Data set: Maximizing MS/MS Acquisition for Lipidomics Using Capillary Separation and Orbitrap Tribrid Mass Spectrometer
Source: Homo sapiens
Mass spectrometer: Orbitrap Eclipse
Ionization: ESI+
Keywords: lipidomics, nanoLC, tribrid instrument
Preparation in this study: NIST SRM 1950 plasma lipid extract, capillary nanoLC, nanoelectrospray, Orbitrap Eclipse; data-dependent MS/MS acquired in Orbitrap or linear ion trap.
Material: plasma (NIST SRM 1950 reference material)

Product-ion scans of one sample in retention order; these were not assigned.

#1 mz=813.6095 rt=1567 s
86.096|525
124.999|318
184.073|10000
185.076|3208
186.078|2244
187.081|234

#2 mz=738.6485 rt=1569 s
86.096|396
124.999|206
184.073|10000
185.076|2178
186.078|845
313.274|596
599.507|747

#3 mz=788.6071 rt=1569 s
86.096|444
124.999|234
184.073|10000
185.076|2383
186.078|1087

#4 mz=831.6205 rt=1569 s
86.096|947
124.999|275
146.982|857
184.073|10000
185.076|2764
186.078|1874
187.081|229
648.507|1288
772.495|323

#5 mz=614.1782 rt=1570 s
73.046|2002
91.057|861
221.083|1238
223.081|1693
239.094|1175
241.092|1891
287.007|2019
299.061|937
301.059|2111
355.069|2045
356.070|2145
357.068|10000
358.068|4651
359.066|6460

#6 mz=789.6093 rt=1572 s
86.096|701
124.999|226
184.073|10000
185.076|3394
186.078|2566
187.080|377

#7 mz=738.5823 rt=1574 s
86.096|393
125.000|219
184.073|10000
185.076|1141
186.078|1244
187.081|252

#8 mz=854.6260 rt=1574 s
86.096|819
146.981|410
184.073|10000
185.077|2018
186.078|883
673.521|971

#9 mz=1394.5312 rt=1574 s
98.465|615
99.876|510
100.547|564
124.207|688
133.556|806
175.498|887
181.562|1796
181.583|10000
286.399|1207

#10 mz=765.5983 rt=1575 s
86.096|736
87.099|304
102.128|313
146.980|432
184.073|10000
185.076|5405
186.078|6953
187.081|2125
188.082|629
375.251|278
616.759|290
624.501|489
644.531|269
765.603|366

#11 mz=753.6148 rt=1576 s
86.096|336
125.000|212
184.073|10000
185.076|2588
186.078|1093
570.550|381

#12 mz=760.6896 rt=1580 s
71.073|326
86.097|5957
104.107|342
125.000|1722
184.073|10000

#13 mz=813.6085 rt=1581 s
86.096|644
125.000|375
184.073|10000
185.076|3137
186.078|2230
187.080|228

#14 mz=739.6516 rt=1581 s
80.976|361
86.096|433
145.873|416
162.954|413
184.073|10000
185.076|1919
186.077|775
192.200|376
505.656|371
540.793|343

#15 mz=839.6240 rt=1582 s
86.096|636
87.099|222
125.000|427
184.073|10000
185.076|3193
186.078|2073
187.080|216

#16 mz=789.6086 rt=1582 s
86.096|792
125.000|300
184.073|10000
185.076|3418
186.078|2341
187.081|271
504.347|282

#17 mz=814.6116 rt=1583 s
86.096|841
87.100|208
125.000|471
184.073|10000
185.076|4399
186.078|4202
187.081|909

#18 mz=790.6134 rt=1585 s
86.096|681
87.100|215
125.000|443
184.073|10000
185.076|3384
186.078|3391
187.081|473
323.372|230
669.224|226

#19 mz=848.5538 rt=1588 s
86.096|1561
124.999|208
162.955|1698
184.073|10000
185.076|630
665.489|456
789.485|618

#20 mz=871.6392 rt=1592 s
86.096|1599
167.818|493
184.073|10000
185.076|1031
689.458|2751
768.180|686
805.461|533

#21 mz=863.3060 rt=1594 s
86.097|655
124.999|348
156.849|317
159.083|294
184.073|9375
185.076|798
209.921|316
286.274|10000
391.012|312
478.327|378
497.943|325
504.340|548
520.318|393
846.271|540

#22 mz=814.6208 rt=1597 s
86.096|505
125.000|262
184.073|10000
185.076|2522
186.078|1343

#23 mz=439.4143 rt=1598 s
57.070|693
327.078|10000
383.141|6978

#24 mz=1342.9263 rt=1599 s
327.077|375
383.140|307
439.202|1083
495.182|323
495.265|7568
551.328|10000
607.390|9521
663.453|6631

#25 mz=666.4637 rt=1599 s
439.203|254
440.206|1110
441.209|2241
442.212|1395
495.266|271
496.269|3286
497.272|9692
498.275|10000
552.331|934
553.335|4700
554.337|7451
609.396|1306
610.400|3967
666.462|842

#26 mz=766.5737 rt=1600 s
85.101|396
102.127|10000
103.131|1382
184.073|1220
186.077|204
495.267|255
496.269|500
551.329|204
552.332|519
608.396|382

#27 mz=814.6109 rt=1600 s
86.096|570
124.999|281
184.073|10000
185.076|2820
186.077|2072
187.080|204

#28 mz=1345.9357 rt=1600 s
495.265|3711
496.269|7573
497.271|3652
551.329|4949
552.332|10000
553.334|5630
554.337|2373
607.393|2639
608.394|9434
609.397|7397
610.398|2284
663.455|2271
664.459|5776
665.459|6377

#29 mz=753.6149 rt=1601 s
86.096|399
184.073|10000
185.076|2493
186.078|1080
570.549|481

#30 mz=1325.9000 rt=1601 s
327.078|251
383.140|380
439.203|2130
495.265|10000
551.328|7725
607.390|4341
663.453|1196

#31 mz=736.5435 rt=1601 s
74.060|387
74.096|10000
86.096|369
184.073|8521
185.076|2264
186.078|970
314.305|229
439.203|1316
495.265|8394
551.328|8115
607.389|5859
663.452|2202

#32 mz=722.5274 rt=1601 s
146.981|499
184.073|667
439.204|1509
495.182|379
495.266|10000
549.499|247
551.232|479
551.328|9526
607.391|6597
663.454|3318
722.535|267

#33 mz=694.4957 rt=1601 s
184.073|273
439.201|1273
495.182|452
495.265|10000
551.328|9614
570.518|574
607.390|7173
663.452|3254

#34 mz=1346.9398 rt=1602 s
91.987|1919
125.894|2338
184.072|2778
496.272|5303
497.273|5669
498.267|3472
552.333|8306
553.333|5107
608.390|6978
609.398|10000
612.971|4036
665.456|5396
919.233|4075

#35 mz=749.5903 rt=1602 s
86.096|479
95.085|211
125.000|249
146.982|3987
184.073|10000
185.076|1510
603.533|644
625.515|1796

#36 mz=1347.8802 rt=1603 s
311.741|227
499.861|226
685.433|5229
686.437|10000
687.440|5210
906.540|225
969.403|224
1017.336|250

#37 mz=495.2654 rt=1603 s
104.107|383
184.073|621
327.078|2123
328.082|3147
383.141|2727
384.144|7271
439.204|1549
440.207|10000

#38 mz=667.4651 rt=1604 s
327.158|722
441.209|1328
442.213|1858
443.214|1338
496.268|1032
497.272|3862
498.275|10000
499.278|7827
553.336|1301
554.338|4504
555.340|6826
610.401|1204
611.403|4167
667.459|2030

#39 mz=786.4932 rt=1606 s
86.097|4861
104.107|260
125.000|1282
184.074|10000

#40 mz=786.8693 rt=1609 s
71.073|677
86.097|10000
98.984|349
104.107|471
125.000|3064
184.073|9683

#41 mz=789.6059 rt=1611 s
86.096|488
125.000|256
184.074|10000
185.077|3511
186.078|2544
187.081|295

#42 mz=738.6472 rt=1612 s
74.986|262
79.109|265
86.096|421
125.000|335
164.008|271
184.073|10000
184.101|367
185.076|2261
186.078|832
292.854|292
313.273|489
340.680|315
599.508|515
605.741|278

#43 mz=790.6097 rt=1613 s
86.096|569
87.100|206
125.000|253
184.073|10000
185.076|4263
186.078|4395
187.081|1000

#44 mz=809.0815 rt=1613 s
86.096|2155
87.100|316
125.000|304
146.982|6011
147.985|287
184.073|10000
185.076|839
466.241|204
603.538|416
604.539|1364
625.519|1063
626.522|4314
750.515|1422

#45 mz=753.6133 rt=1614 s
86.096|375
125.000|220
184.073|10000
185.077|2607
186.078|1111
314.306|304
315.310|598
570.550|495

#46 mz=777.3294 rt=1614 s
74.024|226
146.982|203
184.073|3652
185.077|820
186.078|459
314.305|7783
387.290|544
388.293|648
508.022|473
760.301|10000

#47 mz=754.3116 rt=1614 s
86.096|301
184.073|10000
185.076|1411
314.305|1761
394.991|506

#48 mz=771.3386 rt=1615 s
86.096|391
184.073|10000
185.076|1383
314.305|3945
394.990|804
441.012|227
754.306|560

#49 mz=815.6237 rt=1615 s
86.096|662
124.999|304
184.073|10000
185.076|2391
186.078|1582

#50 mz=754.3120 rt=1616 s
86.096|385
184.073|10000
185.077|2510
186.078|1038
314.305|2520
315.309|4448
394.991|1361
395.994|679
421.006|203
570.546|654

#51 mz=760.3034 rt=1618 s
86.096|328
184.073|10000
185.076|2588
186.078|1075
315.309|250
316.312|309

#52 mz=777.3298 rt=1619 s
86.096|718
146.981|659
184.073|1450
185.076|520
267.277|333
314.306|748
315.308|3193
316.311|2988
509.019|369
567.368|357
596.538|3665
720.529|1642
762.308|10000
762.465|515

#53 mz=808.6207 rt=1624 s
86.096|1190
125.000|233
146.982|2764
184.073|10000
603.535|847
625.517|2690
749.508|812

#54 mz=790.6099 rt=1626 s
86.096|586
120.966|488
125.000|230
164.008|1014
184.073|10000
185.077|3835
186.078|3755
187.081|916
314.306|1045
341.305|239
627.538|226
649.520|1639
747.496|248

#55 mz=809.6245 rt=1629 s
86.096|710
125.000|254
146.982|1116
184.073|10000
185.076|510
604.538|335
626.520|1041
750.511|357

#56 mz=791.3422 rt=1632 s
184.073|1755
314.305|5605
315.308|10000
775.318|1523

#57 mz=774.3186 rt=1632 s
184.073|1176
185.076|246
314.305|2522
315.309|9824
316.312|10000

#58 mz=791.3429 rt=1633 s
86.096|209
184.073|3186
185.076|396
314.306|2462
315.309|10000
316.312|9365
776.323|1926

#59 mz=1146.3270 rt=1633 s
145.051|753
149.043|1315
167.055|776
223.063|1318
225.043|1048
281.050|1030
285.010|5254
299.061|3884
341.017|2477
355.069|10000
359.028|7480
429.092|1847
950.594|1160

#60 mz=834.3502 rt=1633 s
86.096|891
125.000|226
146.982|1185
184.073|10000
314.306|1165
629.550|325
651.532|1450
775.523|348
